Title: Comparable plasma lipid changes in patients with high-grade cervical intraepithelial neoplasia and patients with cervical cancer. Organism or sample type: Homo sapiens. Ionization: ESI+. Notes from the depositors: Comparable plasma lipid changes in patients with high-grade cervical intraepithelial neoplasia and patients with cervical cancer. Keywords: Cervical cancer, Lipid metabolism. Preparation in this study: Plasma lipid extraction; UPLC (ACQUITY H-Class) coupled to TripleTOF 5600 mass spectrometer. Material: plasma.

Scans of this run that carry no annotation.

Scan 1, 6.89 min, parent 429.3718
165.0918 177
429.3694 997
429.3752 1000

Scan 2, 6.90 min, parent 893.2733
59.0622 69
893.2668 780
893.2795 1000

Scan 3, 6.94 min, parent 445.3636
59.0654 1000
428.3751 1000
429.0801 804
445.3577 804
445.3637 804
445.3697 608

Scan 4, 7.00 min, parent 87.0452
58.0665 106
58.9126 106
59.0504 330
69.0323 106
69.0370 106
70.0266 330
87.0439 1000

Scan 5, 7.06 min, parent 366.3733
84.0811 163
88.1095 562
88.1121 1000
88.1187 442
279.1000 78
349.3288 78
366.3745 830

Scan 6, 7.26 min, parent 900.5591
623.4664 151
623.4875 345
623.4946 597
623.5087 543
883.4933 151
883.5102 248
883.5270 495
883.5564 248
883.5648 199
900.5498 1000
900.5583 806
900.5710 811

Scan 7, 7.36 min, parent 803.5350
184.0726 42
781.5499 83
803.5254 821
803.5334 825
803.5455 1000

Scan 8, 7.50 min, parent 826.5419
549.4788 249
549.4886 188
809.5075 188
826.5483 1000

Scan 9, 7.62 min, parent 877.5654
600.4789 204
600.4894 452
600.4963 576
600.5032 616
600.5101 292
600.5240 368
860.5130 448
860.5255 368
860.5378 284
860.5710 204
877.5607 960
877.5690 1000

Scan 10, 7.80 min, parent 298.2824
93.0658 103
172.1460 103
248.2442 211
256.9702 160
266.2549 314
266.2595 160
266.7185 52
266.8570 52
279.9363 52
280.1349 52
281.0461 52
281.1242 52
281.1526 52
281.2498 52
281.2688 52
282.0346 52
298.2784 1000
298.2857 526

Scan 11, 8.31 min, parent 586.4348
165.1324 51
474.3224 102
528.4331 51
530.3544 51
533.4827 51
542.2479 51
542.9325 102
551.4263 51
586.4269 1000
586.4372 735

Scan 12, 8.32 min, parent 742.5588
569.3195 68
569.5555 68
570.5304 1000
570.5473 945
570.5540 739
742.5518 771

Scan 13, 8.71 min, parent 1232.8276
828.5289 107
829.5499 107
830.5513 166
1213.3308 112
1232.8138 952
1232.8287 1000
1232.8436 894

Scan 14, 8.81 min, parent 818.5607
806.5655 406
807.5489 291
807.5649 469
808.5610 348
808.5690 291
818.5553 1000
818.5634 829

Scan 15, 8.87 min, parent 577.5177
163.1413 36
367.3410 36
413.2547 36
473.2084 36
477.2279 36
494.2071 36
515.7772 36
517.9100 36
528.8091 36
532.4119 36
537.0480 36
545.2220 36
557.9408 36
568.8534 36
568.9006 36
575.7316 36
577.5095 888
577.5162 1000

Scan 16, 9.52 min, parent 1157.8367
429.1910 40
1157.8208 657
1157.8352 1000

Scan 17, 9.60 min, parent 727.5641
59.0636 21
666.1555 44
706.5910 42
710.4044 44
727.5623 1000
727.5699 998

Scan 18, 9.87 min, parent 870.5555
812.5881 696
812.6082 902
812.6163 1000
812.6243 804
870.5442 804
870.5609 1000

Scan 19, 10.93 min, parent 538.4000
282.0518 392
283.0421 392
417.0377 392
505.1127 608
520.4956 804
520.5052 1000
521.1373 608
538.4016 804

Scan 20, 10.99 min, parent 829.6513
771.5854 663
771.5972 663
771.6050 772
771.6168 1000
829.6519 913

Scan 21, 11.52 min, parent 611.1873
208.0229 49
281.0465 97
282.0493 49
355.0432 49
355.0645 97
356.0769 97
372.1143 49
465.9736 49
516.4352 49
518.2573 49
611.1831 796
611.1936 1000

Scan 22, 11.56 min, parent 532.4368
143.0156 120
329.2066 235
329.2169 317
513.9401 81
515.2413 81
515.3856 239
515.3953 1000
515.4048 726
515.4113 842
515.4241 680
532.4379 826

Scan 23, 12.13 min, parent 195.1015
83.0893 323
88.1163 645
89.0605 1000
163.0365 645
177.1090 645

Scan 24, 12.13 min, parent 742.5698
269.2285 42
347.2912 42
681.9951 42
682.9104 42
683.4717 42
683.5161 42
684.5433 42
689.9882 42
742.5593 1000
742.5670 833
742.5746 782

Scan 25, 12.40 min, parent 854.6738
796.5932 544
796.6012 549
796.6091 774
796.6171 823
796.6331 1000
796.6530 314
854.6633 792
854.6797 836

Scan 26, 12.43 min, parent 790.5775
773.6276 101
790.5745 783
790.5824 1000

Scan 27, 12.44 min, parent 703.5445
88.1162 46
364.2495 91
365.2803 91
562.5158 91
562.5426 142
703.5479 1000

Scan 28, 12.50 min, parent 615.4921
606.9368 83
615.4842 959
615.4912 1000

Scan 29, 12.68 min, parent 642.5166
59.0667 49
577.0894 49
580.7574 49
580.8460 49
580.9481 49
583.1024 49
625.4053 102
642.5128 971
642.5235 1000

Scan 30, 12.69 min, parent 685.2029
221.0868 54
338.3110 54
589.0680 54
605.9039 54
606.7737 54
620.5250 54
625.1795 54
685.1945 668
685.2093 1000

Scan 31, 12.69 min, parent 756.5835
88.1178 54
614.9800 54
615.5618 54
637.0131 54
662.7435 54
676.4756 54
696.2675 54
696.9238 54
696.9761 54
697.5170 54
756.5818 1000

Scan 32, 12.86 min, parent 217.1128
98.9731 150
111.1176 150
158.0050 233
158.0085 692
158.0156 1000
175.9884 233
199.1674 150

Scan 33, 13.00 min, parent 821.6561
763.5683 159
763.5839 554
763.5995 1000
763.6113 678
763.6230 477
763.6386 318
810.5903 159
821.6537 771

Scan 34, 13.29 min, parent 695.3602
59.0634 67
695.3537 1000
695.3611 517

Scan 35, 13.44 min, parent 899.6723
60.0865 38
899.6641 1000
899.6811 1000

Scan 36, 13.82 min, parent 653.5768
59.0611 49
653.5720 500
653.5828 1000

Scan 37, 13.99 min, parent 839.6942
817.6769 74
839.6885 717
839.7008 1000

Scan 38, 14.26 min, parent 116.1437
72.0809 6
74.0981 109
116.1443 1000

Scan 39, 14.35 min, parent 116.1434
74.0994 111
116.1445 1000

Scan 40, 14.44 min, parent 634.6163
599.5101 108
616.5778 528
616.5848 477
616.5918 846
616.6023 897
616.6163 630
634.6179 1000

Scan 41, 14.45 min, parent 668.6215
339.2883 183
339.2935 243
369.3421 183
633.5577 302
633.5684 361
633.5897 361
651.6012 183
668.6187 816
668.6260 1000

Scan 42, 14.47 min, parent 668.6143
339.2833 247
369.3261 187
633.5726 428
633.5797 368
651.5873 307
668.6120 940
668.6230 1000

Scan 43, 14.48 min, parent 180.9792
98.9755 271
122.9719 182
122.9813 227
139.9986 365
140.0053 182
164.0028 138
180.9767 1000
180.9824 636

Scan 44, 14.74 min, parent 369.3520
59.0721 40
147.1202 81
369.3533 1000

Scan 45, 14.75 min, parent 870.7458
184.0654 54
870.7486 1000

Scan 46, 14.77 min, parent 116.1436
72.0835 6
74.0983 135
116.1445 1000

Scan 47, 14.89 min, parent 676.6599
658.6195 220
658.6268 274
658.6412 548
658.6485 548
658.6630 382
658.6775 167
676.6500 1000
676.6610 936
676.6683 720

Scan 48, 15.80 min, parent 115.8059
72.0835 68
74.0995 1000

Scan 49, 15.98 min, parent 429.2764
59.0632 250
88.1134 189
117.1146 122
173.0295 122
429.2729 1000

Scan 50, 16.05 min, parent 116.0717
72.0832 59
74.0992 1000

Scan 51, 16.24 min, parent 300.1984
89.0591 75
133.0850 192
177.1051 75
241.9780 75
242.0396 75
283.1681 654
283.1752 1000
283.1800 692
283.2109 38
283.2656 75
300.1975 421
300.2024 538

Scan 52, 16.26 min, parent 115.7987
72.0834 44
74.0994 1000

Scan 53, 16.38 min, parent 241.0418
139.9954 166
139.9987 193
163.9939 111
180.9749 111
181.0186 500
181.0243 1000
181.0300 304
181.9798 139
182.9895 139
241.0424 668

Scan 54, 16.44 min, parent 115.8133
72.0821 53
74.0980 1000

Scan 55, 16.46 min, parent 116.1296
72.0835 51
74.0983 1000

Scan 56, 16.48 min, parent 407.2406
59.0645 392
349.2022 196
362.9615 196
407.2448 1000

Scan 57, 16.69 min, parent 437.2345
377.1271 500
377.1984 378
437.2343 1000

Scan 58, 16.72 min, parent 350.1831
333.2984 109
350.1831 1000
350.1884 946

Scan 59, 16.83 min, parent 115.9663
72.0822 56
74.0982 1000

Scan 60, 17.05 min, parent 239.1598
137.9980 338
138.0047 160
161.9970 143
179.0261 1000
179.0299 490
179.0356 145
180.9919 195
180.9957 160
239.1574 267

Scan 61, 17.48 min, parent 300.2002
133.0832 116
133.0897 89
177.1181 67
242.0526 116
282.2462 67
282.3080 44
283.1632 342
283.1703 702
283.1775 1000
283.1846 316
283.1894 227
283.2773 67

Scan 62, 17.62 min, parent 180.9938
97.9579 304
122.9675 402
122.9706 804
122.9769 500
122.9816 598
139.9688 304
139.9972 598
163.9669 304
163.9959 500
180.9960 1000

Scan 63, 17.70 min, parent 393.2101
149.0180 93
150.0253 237
151.0289 93
168.0388 93
169.0367 93
169.0422 144
393.2114 1000
